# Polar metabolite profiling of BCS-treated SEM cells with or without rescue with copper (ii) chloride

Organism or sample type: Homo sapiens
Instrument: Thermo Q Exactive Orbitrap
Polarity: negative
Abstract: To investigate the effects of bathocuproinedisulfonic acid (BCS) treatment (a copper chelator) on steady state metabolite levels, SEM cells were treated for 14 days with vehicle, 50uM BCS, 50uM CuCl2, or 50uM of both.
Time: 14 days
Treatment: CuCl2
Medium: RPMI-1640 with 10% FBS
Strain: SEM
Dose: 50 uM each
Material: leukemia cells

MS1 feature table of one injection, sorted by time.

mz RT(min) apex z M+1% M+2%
646.790 18.54 1.1e5 - - -
396.963 18.54 1.1e5 - - -
652.791 18.56 1.7e6 - - -
368.384 18.56 1.7e6 - - -
526.828 18.56 1.2e6 - - -
296.920 18.56 7.6e5 - - -
654.790 18.56 7.2e5 - - -
400.813 18.56 3.3e5 - - -
400.923 18.56 3.3e5 - - -
294.869 18.56 2.3e5 - - -
228.908 18.56 2.2e5 - - -
228.956 18.56 2.1e5 - - -
655.291 18.56 1.3e5 - - -
400.939 18.56 1.3e5 - - -
416.899 18.57 1.2e6 - - -
802.743 18.57 1.2e6 - - -
256.927 18.57 1.0e6 - - -
343.897 18.57 9.4e5 - - -
203.987 18.57 8.3e5 - - -
82.975 18.57 7.9e5 - - -
182.989 18.57 6.8e5 - - -
732.095 18.57 6.2e5 - - -
614.805 18.57 5.3e5 - - -
895.373 18.57 4.3e5 - - -
303.909 18.57 4.0e5 - - -
468.855 18.57 3.6e5 - - -
208.954 18.57 3.2e5 - - -
878.215 18.57 3.0e5 - - -
167.961 18.57 2.7e5 - - -
683.779 18.57 2.3e5 - - -
439.863 18.57 2.2e5 - - -
352.863 18.57 2.0e5 - - -
331.894 18.57 2.0e5 - - -
373.885 18.57 1.7e5 - - -
310.935 18.59 1.4e6 - - -
237.932 18.59 7.4e5 - - -
686.781 18.59 4.1e5 - - -
334.938 18.59 2.6e5 - - -
277.925 18.59 1.7e6 - - -
844.729 18.59 1.7e6 - - -
336.901 18.59 1.4e6 - - -
897.710 18.59 1.1e6 - - -
368.885 18.59 1.1e6 - - -
789.409 18.59 9.9e5 - - -
309.951 18.59 9.5e5 - - -
162.967 18.59 7.9e5 - - -
838.063 18.59 7.9e5 - - -
613.302 18.59 7.3e5 - - -
950.694 18.59 6.8e5 - - -
362.891 18.59 6.7e5 - - -
633.297 18.59 6.4e5 2 58 -
134.973 18.59 6.0e5 - - -
580.313 18.59 6.0e5 2 50 -
970.688 18.59 5.8e5 - - -
772.250 18.59 5.5e5 2 80 -
864.724 18.59 5.3e5 - - -
176.976 18.59 5.1e5 - - -
449.861 18.59 4.9e5 - - -
666.783 18.59 4.8e5 - - -
91.639 18.59 4.7e5 - - -
548.828 18.59 4.1e5 - - -
182.005 18.59 3.2e5 - - -
661.451 18.59 3.0e5 - - -
79.865 18.59 2.9e5 - - -
141.982 18.59 2.8e5 - - -
420.864 18.59 2.8e5 - - -
164.978 18.59 2.7e5 - - -
99.006 18.59 2.7e5 - - -
383.889 18.59 2.6e5 - - -
454.352 18.59 2.4e5 2 63 -
749.767 18.59 2.4e5 - - -
590.815 18.59 2.3e5 - - -
673.799 18.59 2.3e5 - - -
103.414 18.59 2.0e5 - - -
242.947 18.59 2.0e5 - - -
150.962 18.59 1.9e5 - - -
400.655 18.59 1.7e5 - - -
362.993 18.59 1.4e5 - - -
246.930 18.59 1.3e5 - - -
527.829 18.59 1.3e5 - - -
683.443 18.61 4.8e5 - - -
393.982 18.61 1.1e5 - - -
739.262 18.61 6.8e5 - - -
983.679 18.61 6.8e5 - - -
207.953 18.61 6.1e5 - - -
944.027 18.61 3.0e5 - - -
333.899 18.61 1.7e5 - - -
240.950 18.61 1.6e5 - - -
377.910 18.61 1.1e5 - - -
313.918 18.64 6.6e5 - - -
185.972 18.64 5.0e5 - - -
71.011 18.64 2.5e5 - - -
161.953 18.64 1.9e5 - - -
692.786 18.64 1.8e5 - - -
315.902 18.64 1.5e5 - - -
637.297 18.64 1.3e5 - - -
293.919 18.64 1.3e5 - - -
540.820 18.64 1.1e5 - - -
408.884 18.66 2.6e5 - - -
860.053 18.66 7.7e5 - - -
